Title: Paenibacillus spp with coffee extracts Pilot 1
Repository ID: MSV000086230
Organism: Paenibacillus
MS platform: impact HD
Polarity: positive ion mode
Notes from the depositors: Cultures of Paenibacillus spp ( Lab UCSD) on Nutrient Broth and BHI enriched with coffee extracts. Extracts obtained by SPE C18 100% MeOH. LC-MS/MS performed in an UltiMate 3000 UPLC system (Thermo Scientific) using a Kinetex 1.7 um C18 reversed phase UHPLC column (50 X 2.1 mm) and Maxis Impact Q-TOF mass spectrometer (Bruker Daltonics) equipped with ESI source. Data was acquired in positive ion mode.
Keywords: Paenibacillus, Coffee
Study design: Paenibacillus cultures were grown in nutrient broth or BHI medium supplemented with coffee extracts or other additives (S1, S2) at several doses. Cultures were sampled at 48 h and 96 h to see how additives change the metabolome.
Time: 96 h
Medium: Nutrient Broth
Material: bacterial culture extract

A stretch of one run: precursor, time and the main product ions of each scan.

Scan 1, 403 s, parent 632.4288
632.4287 (100)
603.4071 (1)
629.4073 (1)
611.4057 (1)
629.7425 (1)
611.9091 (1)
630.0751 (1)

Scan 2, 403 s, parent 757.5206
757.5203 (100)
728.4988 (5)
728.9996 (3)
729.5031 (1)
727.4928 (1)
632.4261 (1)
727.9915 (1)
632.9317 (1)

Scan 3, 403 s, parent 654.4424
654.4424 (100)
643.4213 (2)
629.4113 (1)
157.0945 (1)
643.9216 (1)
651.4136 (1)
629.7375 (1)
633.9182 (1)
651.7399 (1)

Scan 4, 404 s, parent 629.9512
626.9286 (100)
626.4271 (79)
611.4068 (76)
611.9059 (62)
627.4325 (47)
157.0943 (42)
603.4092 (18)
605.3973 (13)
612.4107 (13)
99.0438 (13)
627.9362 (13)
215.1414 (13)
603.9089 (11)
371.2311 (9)
177.0929 (9)

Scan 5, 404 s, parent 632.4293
632.4289 (100)
611.4058 (1)
629.7428 (1)
629.4067 (1)
157.0946 (1)
611.9067 (1)

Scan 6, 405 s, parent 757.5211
757.5204 (100)
728.4961 (1)
632.4279 (1)
729.0003 (1)
632.9311 (1)
727.4871 (1)

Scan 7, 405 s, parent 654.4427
654.4418 (100)
643.4202 (3)
643.9198 (2)
629.7412 (1)
157.0938 (1)
629.4056 (1)
632.4272 (1)
633.4158 (1)
644.4185 (1)
651.4077 (1)
651.7454 (1)

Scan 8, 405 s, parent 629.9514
611.4056 (100)
626.9308 (72)
626.4279 (60)
157.0943 (53)
611.9073 (52)
627.4310 (25)
612.4084 (20)
99.0436 (13)
429.2754 (12)
215.1438 (11)
371.2301 (8)
627.9232 (8)

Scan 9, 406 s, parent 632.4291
632.4290 (100)
611.4049 (1)
611.9078 (1)
629.4088 (1)

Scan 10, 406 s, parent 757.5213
757.5206 (100)
632.4297 (1)
727.4912 (1)

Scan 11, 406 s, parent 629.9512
611.4054 (100)
611.9072 (72)
157.0943 (59)
626.9286 (59)
626.4282 (30)
612.4107 (21)
99.0439 (21)
627.4308 (20)
429.2770 (15)
215.1423 (15)
605.7343 (10)
605.3969 (10)
115.0417 (9)
627.9313 (9)

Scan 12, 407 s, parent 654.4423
654.4418 (100)
643.4193 (6)
643.9202 (4)
157.0946 (2)
632.4316 (2)
629.7421 (2)
644.4276 (2)
630.0778 (2)
629.4088 (2)
632.9333 (1)
633.4257 (1)
651.7408 (1)
295.1313 (1)
625.0823 (1)
651.4022 (1)
371.2320 (1)
429.2780 (1)
644.9244 (1)
184.8686 (1)
633.9226 (1)
600.3890 (1)
605.7387 (1)

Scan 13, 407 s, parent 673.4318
632.4286 (100)
632.9301 (77)
633.4318 (32)
633.9326 (10)

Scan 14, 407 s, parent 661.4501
661.4503 (100)
632.4289 (19)
632.9293 (10)
633.4302 (4)
659.0994 (2)
658.7640 (2)
659.4352 (1)
633.9337 (1)

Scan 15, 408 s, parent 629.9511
611.4047 (100)
611.9056 (80)
157.0943 (58)
626.9301 (29)
612.4070 (27)
626.4283 (18)
99.0436 (16)
371.2285 (15)
215.1425 (15)
627.4289 (13)
429.2769 (11)
206.1163 (9)

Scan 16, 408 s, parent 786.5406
786.5419 (100)
757.5201 (43)
758.0214 (31)
758.5226 (12)
756.5142 (3)
632.4291 (3)
759.0275 (3)
632.9296 (2)
749.5031 (2)
727.1487 (2)
750.0030 (2)

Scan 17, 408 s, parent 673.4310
632.4290 (100)
632.9304 (70)
633.4321 (35)
633.9329 (10)

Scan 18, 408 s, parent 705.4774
705.4769 (100)
632.4280 (42)
661.4489 (33)
632.9300 (32)
661.9519 (25)
633.4310 (12)
662.4540 (12)
633.9318 (4)
662.9527 (3)
703.4576 (3)
703.1331 (3)
702.7949 (3)
702.4514 (2)
663.4540 (2)
677.4612 (2)

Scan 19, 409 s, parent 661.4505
661.4506 (100)
632.4283 (5)
632.9308 (4)
633.4306 (1)
659.1019 (1)
658.7655 (1)
157.0942 (1)
659.4351 (1)

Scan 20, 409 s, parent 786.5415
786.5421 (100)
757.5212 (20)
758.0225 (13)
758.5250 (6)
756.5161 (2)
759.0258 (2)
757.0150 (2)
727.1512 (1)
661.9534 (1)
726.8181 (1)
661.4486 (1)
705.4776 (1)
727.4864 (1)
175.1066 (1)
761.1763 (1)

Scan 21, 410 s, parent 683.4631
683.4637 (100)
672.4411 (1)
663.4369 (1)
654.4363 (1)
632.4272 (1)
680.4163 (1)
663.7735 (1)
654.0909 (1)
157.0940 (1)
672.9434 (1)
519.2552 (1)
662.4392 (1)
680.1583 (1)
631.4208 (1)
664.1052 (1)

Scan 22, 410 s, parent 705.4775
705.4779 (100)
661.4507 (60)
661.9526 (46)
632.4289 (24)
662.4537 (20)
632.9315 (17)
633.4326 (7)
662.9561 (7)
703.1297 (4)
703.4636 (3)
702.7936 (3)
677.4652 (3)
702.4518 (3)
633.9331 (3)
678.4501 (3)

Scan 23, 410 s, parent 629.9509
611.4031 (100)
611.9091 (69)
157.0938 (57)
184.8629 (21)
626.4276 (20)
612.4061 (18)
605.3978 (17)
610.0699 (17)
626.9279 (15)
627.4339 (15)
628.1556 (14)
99.0427 (14)
610.4042 (14)
627.4020 (13)
628.3934 (12)

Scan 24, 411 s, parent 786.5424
786.5418 (100)
757.5206 (6)
758.0229 (4)
758.5237 (2)
661.4479 (1)
757.0118 (1)
756.5146 (1)
661.9514 (1)
727.1567 (1)
726.8160 (1)
761.1718 (1)
117.0579 (1)
761.5078 (1)
175.1064 (1)
759.0223 (1)

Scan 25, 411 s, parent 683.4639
683.4636 (100)
663.4398 (1)
672.4434 (1)
663.7705 (1)
662.4407 (1)
672.9422 (1)
654.4298 (1)
519.2612 (1)
157.0953 (1)
662.9418 (1)
624.7470 (1)

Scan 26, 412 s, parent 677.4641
677.4639 (100)
632.9301 (6)
633.4329 (5)
674.1085 (3)
654.4360 (3)
649.0909 (2)
675.4318 (2)
654.0967 (2)
157.0948 (2)
633.9338 (2)
632.4255 (1)
674.4470 (1)
674.7767 (1)
654.7682 (1)
648.7567 (1)
673.7835 (1)
624.7432 (1)
672.9449 (1)
672.4413 (1)
625.0781 (1)
629.4176 (1)
675.1862 (1)

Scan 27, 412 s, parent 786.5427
786.5422 (100)
757.5196 (2)
758.0219 (1)
661.4514 (1)
661.9509 (1)
756.5143 (1)
757.0148 (1)
761.5114 (1)
760.8397 (1)
761.1723 (1)

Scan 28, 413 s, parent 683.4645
683.4641 (100)
672.4376 (3)
663.7679 (2)
157.0938 (1)
663.4412 (1)
672.9409 (1)
680.4154 (1)
661.4467 (1)
664.1068 (1)
624.7441 (1)
680.7563 (1)
519.2573 (1)
625.0826 (1)
662.4410 (1)
654.4319 (1)
659.1022 (1)
661.9551 (1)

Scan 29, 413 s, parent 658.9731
655.9528 (100)
640.4284 (88)
655.4497 (84)
157.0947 (70)
640.9305 (67)
656.4521 (47)
641.4316 (24)
215.1426 (18)
656.9573 (17)
634.0800 (16)
634.4104 (15)
99.0433 (14)
487.3214 (13)
371.2287 (13)
429.2790 (12)

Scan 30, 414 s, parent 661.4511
661.4509 (100)
640.4274 (1)

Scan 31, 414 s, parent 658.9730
640.4282 (100)
655.9520 (74)
157.0944 (74)
655.4503 (71)
640.9264 (66)
656.4529 (37)
99.0438 (22)
641.4284 (22)
215.1420 (20)
429.2736 (17)
371.2309 (16)
634.0775 (14)
634.4144 (13)
656.0838 (12)

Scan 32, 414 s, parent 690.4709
690.4722 (100)
661.4504 (34)
661.9531 (21)
662.4532 (6)
688.4553 (4)
688.1194 (3)
662.9531 (2)
688.7873 (2)
687.4465 (1)

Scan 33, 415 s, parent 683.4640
683.4641 (100)
672.4418 (4)
157.0941 (3)
672.9415 (3)
663.7762 (3)
663.4353 (2)
680.4260 (2)
664.1132 (2)
658.7670 (2)
673.4454 (1)
654.4303 (1)
680.0878 (1)
519.2633 (1)
661.4520 (1)
659.0954 (1)
681.4252 (1)
634.7446 (1)
661.9520 (1)
228.9630 (1)
624.7408 (1)
662.4412 (1)
429.2760 (1)

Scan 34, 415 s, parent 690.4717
690.4717 (100)
661.4504 (20)
661.9515 (13)
662.4562 (4)
688.1216 (2)
688.4551 (2)
688.7896 (1)
662.9534 (1)
687.4446 (1)

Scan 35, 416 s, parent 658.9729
640.4274 (100)
157.0935 (88)
640.9293 (70)
655.9542 (57)
655.4496 (43)
656.4518 (26)
99.0432 (24)
641.4329 (22)
215.1431 (21)
429.2740 (17)
634.4120 (16)
656.0834 (16)
115.0410 (16)
371.2300 (15)

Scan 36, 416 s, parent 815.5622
815.5636 (100)
786.5419 (40)
787.0439 (29)
787.5441 (13)
785.5302 (3)
788.0469 (3)
786.0321 (3)
661.4523 (3)
795.1987 (2)

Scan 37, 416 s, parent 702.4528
661.4502 (100)
661.9518 (75)
662.4535 (36)
662.9572 (12)

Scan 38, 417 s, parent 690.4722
690.4725 (100)
661.4494 (7)
661.9522 (4)
688.4556 (2)
688.1200 (2)
662.4544 (1)
688.7905 (1)
157.0939 (1)

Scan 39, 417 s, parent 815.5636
815.5634 (100)
786.5426 (25)
787.0430 (18)
787.5442 (7)
785.5319 (2)
788.0482 (2)
690.4720 (2)
786.0354 (2)
795.1980 (1)
690.9726 (1)
661.4510 (1)
734.4966 (1)
117.0568 (1)

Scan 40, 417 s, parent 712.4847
712.4844 (100)
688.4515 (1)
683.1180 (1)
683.4596 (1)
688.1183 (1)
157.0953 (1)
682.7828 (1)
701.9702 (1)
663.7770 (1)
697.8013 (1)
701.4705 (1)
648.7650 (1)
709.4383 (1)
660.4423 (1)
663.4401 (1)
661.4474 (1)
664.1117 (1)
653.4286 (1)
697.4689 (1)

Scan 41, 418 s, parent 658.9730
640.4238 (100)
157.0942 (77)
640.9300 (56)
655.4561 (43)
634.0930 (34)
634.4117 (32)
655.9549 (31)
656.4118 (30)
629.7552 (27)
629.4164 (27)
641.4341 (24)
519.2566 (23)
657.4066 (23)

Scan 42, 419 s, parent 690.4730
690.4727 (100)
661.4515 (1)
688.4550 (1)
688.1229 (1)
661.9534 (1)
157.0936 (1)
688.7914 (1)

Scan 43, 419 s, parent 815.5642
815.5646 (100)
786.5428 (10)
787.0444 (8)
787.5469 (3)
690.4718 (1)
690.9760 (1)
785.5365 (1)
786.0393 (1)
795.1976 (1)
795.5348 (1)
691.4808 (1)
788.0479 (1)
117.0572 (1)
794.8669 (1)
175.1073 (1)
765.5129 (1)

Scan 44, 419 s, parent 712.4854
712.4860 (100)
682.7827 (1)
683.1233 (1)
157.0941 (1)
709.4438 (1)
688.4562 (1)
683.4560 (1)
688.1225 (1)
701.4612 (1)
659.1069 (1)
701.9674 (1)
663.7828 (1)
688.7890 (1)

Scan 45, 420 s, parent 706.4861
706.4855 (100)
661.9517 (9)
703.1341 (6)
683.1207 (6)
703.4677 (6)
682.7869 (5)
662.4537 (5)
683.4536 (4)
702.7996 (3)
704.7806 (2)
661.4468 (2)
157.0948 (2)
703.8027 (2)
662.9533 (2)
683.7885 (1)
648.7666 (1)
644.0985 (1)
659.1028 (1)
658.7697 (1)
701.4654 (1)
704.1340 (1)
649.1057 (1)

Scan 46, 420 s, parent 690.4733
690.4732 (100)
157.0935 (1)
688.4573 (1)

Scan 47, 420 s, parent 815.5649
815.5647 (100)
786.5446 (4)
787.0448 (2)
690.4716 (2)
690.9751 (1)
787.5447 (1)
785.5385 (1)
786.0408 (1)
691.4734 (1)
175.1080 (1)

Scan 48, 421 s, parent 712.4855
712.4862 (100)
683.1175 (2)
683.4581 (2)
682.7869 (2)
157.0944 (1)
709.4543 (1)
701.4668 (1)
683.7937 (1)
688.4580 (1)
648.7689 (1)
668.4370 (1)
702.4640 (1)
688.1195 (1)
653.4231 (1)
710.1204 (1)
653.7526 (1)
668.1062 (1)
701.9599 (1)
654.0935 (1)
663.7781 (1)

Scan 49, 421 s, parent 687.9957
685.4396 (100)
686.4443 (61)
684.9742 (60)
684.4725 (54)
157.0944 (45)
669.4497 (28)
669.9502 (21)
215.1436 (11)
99.0437 (10)
429.2751 (10)
670.4531 (8)
685.9744 (8)
668.4419 (8)
206.1173 (7)
658.7712 (7)
663.7756 (7)
663.4459 (6)

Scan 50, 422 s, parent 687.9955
685.4385 (100)
686.4416 (58)
684.9731 (56)
157.0941 (44)
684.4731 (43)
669.4495 (33)
669.9515 (16)
99.0435 (13)
215.1425 (11)
670.4535 (10)
429.2709 (10)
663.7775 (8)
663.4429 (8)
685.9774 (8)
206.1175 (7)
629.7527 (7)
668.1118 (6)
371.2319 (6)

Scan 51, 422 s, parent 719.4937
719.4941 (100)
690.4730 (38)
690.9739 (26)
717.1459 (12)
716.8118 (9)
691.4753 (9)
717.4791 (8)
717.8159 (3)
691.9769 (2)

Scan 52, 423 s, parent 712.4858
712.4854 (100)
683.1247 (3)
157.0948 (3)
701.4633 (3)
701.9656 (2)
682.7832 (2)
709.4536 (2)
683.4604 (2)
683.7924 (2)
668.4444 (1)
690.4699 (1)
687.7867 (1)
653.7665 (1)
653.4223 (1)
684.4805 (1)
697.8017 (1)
663.4378 (1)
668.7877 (1)
687.4558 (1)
648.7665 (1)
688.4584 (1)
184.8629 (1)

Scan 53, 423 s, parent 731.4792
690.4726 (100)
690.9742 (80)
691.4760 (38)
731.4868 (19)
691.9752 (14)

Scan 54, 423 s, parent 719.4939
719.4940 (100)
690.4720 (23)
690.9742 (14)
717.1464 (9)
716.8116 (7)
717.4817 (6)
691.4769 (5)
717.8136 (3)
691.9769 (1)

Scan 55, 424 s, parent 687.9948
685.4372 (100)
686.4419 (54)
157.0942 (32)
684.4710 (26)
684.9722 (25)
669.4490 (24)
669.9519 (18)
99.0428 (12)
215.1432 (7)
663.7776 (6)
670.4531 (6)
684.7604 (5)
668.1061 (5)
429.2761 (5)
371.2275 (5)
668.4396 (5)

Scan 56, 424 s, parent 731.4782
690.4728 (100)
690.9741 (80)
691.4758 (41)
731.4866 (22)
691.9769 (12)

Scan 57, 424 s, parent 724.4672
690.4719 (100)
690.9747 (83)
720.9982 (65)
691.4766 (38)
721.5004 (25)
720.4966 (21)
691.9769 (15)
685.4394 (14)
722.4814 (12)
722.1430 (10)
722.8127 (9)
721.9960 (6)
686.4386 (5)

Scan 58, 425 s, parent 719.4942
719.4937 (100)
690.4725 (9)
717.1458 (7)
716.8107 (6)
690.9730 (6)
717.4797 (5)
717.8152 (2)
691.4752 (2)
157.0939 (1)
691.9828 (1)

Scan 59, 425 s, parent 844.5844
844.5854 (100)
815.5643 (33)
816.0661 (24)
816.5667 (12)
814.5539 (5)
840.8367 (3)
817.0663 (3)
815.0569 (2)
719.4961 (2)
785.5268 (2)
690.9747 (2)
780.5206 (2)
719.9943 (1)
841.0854 (1)
785.1927 (1)
690.4753 (1)
800.5431 (1)

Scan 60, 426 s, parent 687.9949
685.4384 (100)
686.4423 (57)
157.0943 (15)
669.4487 (11)
684.9727 (10)
663.4425 (8)
684.4709 (8)
669.9507 (8)
99.0434 (7)
663.7819 (7)
668.1113 (5)
668.4446 (5)
371.2292 (4)

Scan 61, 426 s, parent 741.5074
741.5074 (100)
717.1462 (7)
716.8101 (5)
717.4802 (3)
717.8187 (2)
683.4580 (2)
682.7887 (2)
683.1260 (2)
738.4672 (1)
157.0955 (1)
739.4708 (1)
738.8055 (1)
712.4818 (1)
697.4648 (1)
678.4527 (1)
737.8204 (1)
739.1339 (1)
683.7924 (1)
689.9651 (1)
738.1361 (1)
693.4593 (1)
690.4772 (1)

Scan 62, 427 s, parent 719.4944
719.4941 (100)
717.1465 (5)
716.8121 (4)
717.4800 (4)
690.4727 (2)
717.8146 (2)
690.9724 (2)
157.0947 (1)
691.4750 (1)

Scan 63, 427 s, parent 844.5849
844.5854 (100)
815.5640 (17)
816.0652 (12)
816.5660 (5)
814.5519 (2)
840.8393 (2)
785.1949 (2)
719.4963 (2)
815.0562 (2)
784.8601 (2)
840.5828 (1)
817.0712 (1)
800.5371 (1)
785.5315 (1)
799.8732 (1)
800.2053 (1)
799.5330 (1)
719.9952 (1)
841.0821 (1)
785.8655 (1)
720.4977 (1)
117.0571 (1)
